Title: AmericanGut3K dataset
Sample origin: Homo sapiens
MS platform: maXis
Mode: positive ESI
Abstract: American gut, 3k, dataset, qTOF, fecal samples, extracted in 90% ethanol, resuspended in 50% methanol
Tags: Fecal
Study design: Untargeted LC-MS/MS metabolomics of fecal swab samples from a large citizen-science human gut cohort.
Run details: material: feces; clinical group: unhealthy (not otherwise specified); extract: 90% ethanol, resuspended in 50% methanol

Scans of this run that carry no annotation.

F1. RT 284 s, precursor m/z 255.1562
**above 70% of base peak** 255.158
**below 10%** 105.034, 105.067, 167.153, 186.041, 197.048, 210.077, 227.086, 237.006, 238.116, 239.122, 239.166, 242.951, 243.089

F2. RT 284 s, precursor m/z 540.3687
**above 70% of base peak** 117.090
**30-70%** 175.131, 241.176
**10-30%** 87.045, 89.060, 115.079, 186.043, 225.182, 233.171, 291.213, 349.259, 481.233, 507.515, 540.368

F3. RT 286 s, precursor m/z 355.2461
**above 70% of base peak** 355.244
**below 10%** 98.982, 133.087, 144.110, 149.134, 159.113, 171.013, 195.139, 241.101, 251.094, 275.114, 306.155, 307.145, 329.992

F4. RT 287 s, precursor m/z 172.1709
**above 70% of base peak** 172.171
**10-30%** 90.908, 122.025, 149.942, 150.013

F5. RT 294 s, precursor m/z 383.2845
**above 70% of base peak** 171.138
**10-30%** 172.141, 365.254

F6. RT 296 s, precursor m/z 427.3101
**above 70% of base peak** 171.138
**10-30%** 172.142, 409.280
**below 10%** 89.060, 133.086, 410.282

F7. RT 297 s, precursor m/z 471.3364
**above 70% of base peak** 171.138
**10-30%** 172.142, 453.307
**below 10%** 89.059, 133.087, 454.309, 471.337

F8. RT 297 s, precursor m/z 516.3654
**above 70% of base peak** 171.139
**10-30%** 172.142, 497.333, 514.360
**below 10%** 89.060, 133.086, 177.113, 498.337

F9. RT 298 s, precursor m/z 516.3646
**above 70% of base peak** 171.138
**10-30%** 172.142, 497.332, 514.358
**below 10%** 89.060, 133.086, 498.336

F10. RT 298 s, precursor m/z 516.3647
**above 70% of base peak** 171.138
**10-30%** 172.142, 497.332, 514.359
**below 10%** 89.060, 133.086, 177.113, 498.335

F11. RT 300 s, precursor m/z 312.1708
**above 70% of base peak** 312.169
**10-30%** 171.138, 251.082
**below 10%** 127.112, 152.059, 161.065, 161.097, 174.072, 183.080, 189.046, 196.083, 207.054, 233.069, 264.963

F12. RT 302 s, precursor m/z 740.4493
**above 70% of base peak** 740.450
**below 10%** 89.061, 171.139, 172.142, 595.333, 736.490, 737.498

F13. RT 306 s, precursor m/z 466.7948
**above 70% of base peak** 171.138
**10-30%** 172.141, 391.144
**below 10%** 89.060, 127.112, 133.085, 177.102, 287.159, 309.195, 347.177, 395.147, 407.204, 409.161, 448.284

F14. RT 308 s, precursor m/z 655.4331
**above 70% of base peak** 371.260
**30-70%** 325.253, 372.263, 389.269
**10-30%** 147.118, 326.257, 353.249, 390.274, 655.433
**below 10%** 98.984, 145.103, 307.238, 335.237, 354.253

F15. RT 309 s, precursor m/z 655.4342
**above 70% of base peak** 371.259
**30-70%** 325.253, 389.269
**10-30%** 326.257, 353.247, 372.265, 390.269, 655.427
**below 10%** 98.983, 147.116, 197.134, 307.239, 335.237, 371.214

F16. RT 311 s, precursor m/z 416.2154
**above 70% of base peak** 119.086
**10-30%** 120.089, 135.079
**below 10%** 133.062, 136.084, 281.136, 391.150

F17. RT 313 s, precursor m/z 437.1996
**above 70% of base peak** 437.193
**10-30%** 119.088, 303.119, 409.163, 414.175, 430.134, 435.252
**below 10%** 125.057, 195.139, 247.184, 337.087, 391.148, 405.162, 407.117

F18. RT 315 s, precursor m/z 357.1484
**above 70% of base peak** 357.147
**10-30%** 140.145, 163.149, 171.115, 314.179, 315.194, 332.207, 339.153, 347.030, 355.242
**below 10%** 118.087, 147.086, 180.089, 248.959

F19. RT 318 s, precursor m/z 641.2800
**above 70% of base peak** 639.299, 641.278
**30-70%** 199.151
**10-30%** 131.085, 200.151, 259.167, 322.248, 323.261, 399.213, 579.279, 580.285, 581.265, 638.453
**below 10%** 129.073

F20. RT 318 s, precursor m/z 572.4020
**above 70% of base peak** 185.155
**30-70%** 572.397
**10-30%** 87.042, 106.051, 186.159, 309.195, 363.278, 555.385, 557.998, 569.299
**below 10%** 145.100, 175.138, 377.248, 432.861

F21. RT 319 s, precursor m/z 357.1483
**above 70% of base peak** 357.147
**10-30%** 332.203
**below 10%** 91.058, 99.991, 119.087, 175.070, 219.207, 229.083, 247.896, 260.155, 274.025, 339.137, 340.292, 355.207

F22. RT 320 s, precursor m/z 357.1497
**above 70% of base peak** 357.150
**below 10%** 95.089, 105.069, 160.129, 185.027, 218.929, 223.169, 252.196, 276.125, 314.197, 319.253, 333.185, 341.206, 355.251

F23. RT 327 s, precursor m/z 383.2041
**above 70% of base peak** 383.200
**10-30%** 285.155, 323.183, 336.190
**below 10%** 81.071, 104.080, 107.081, 109.101, 133.102, 163.086, 171.141, 267.123, 293.116, 305.179

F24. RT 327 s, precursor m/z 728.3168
**above 70% of base peak** 725.337, 728.323
**30-70%** 323.265, 667.297, 721.322
**10-30%** 163.111, 225.167, 547.256, 665.317, 668.311, 669.308, 703.285, 704.299, 726.341

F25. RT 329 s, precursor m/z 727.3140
**above 70% of base peak** 727.317
**30-70%** 667.293, 725.339
**10-30%** 225.170, 285.183, 607.284, 665.320
**below 10%** 283.206, 337.237, 395.220, 487.237, 503.303, 545.261, 704.301

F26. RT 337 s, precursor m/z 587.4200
**above 70% of base peak** 199.170
**10-30%** 200.173, 569.390, 587.420
**below 10%** 89.060, 133.087, 570.392

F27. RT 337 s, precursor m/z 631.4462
**above 70% of base peak** 199.170
**10-30%** 200.174, 613.417, 631.445
**below 10%** 89.060, 133.086, 614.420

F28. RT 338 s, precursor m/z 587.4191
**above 70% of base peak** 199.170
**10-30%** 200.173, 569.391, 587.420
**below 10%** 89.060, 133.085, 570.393

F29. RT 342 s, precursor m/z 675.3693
**above 70% of base peak** 199.169
**10-30%** 89.061, 133.084, 200.173, 349.182
**below 10%** 131.071, 177.110, 350.181, 359.222, 367.190, 599.314, 600.314, 657.445, 658.447

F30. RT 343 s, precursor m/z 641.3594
**above 70% of base peak** 561.401
**30-70%** 89.061, 199.170, 562.401
**10-30%** 131.069, 133.088, 149.097, 177.114, 199.128, 200.175, 221.133, 227.181, 301.217, 350.227
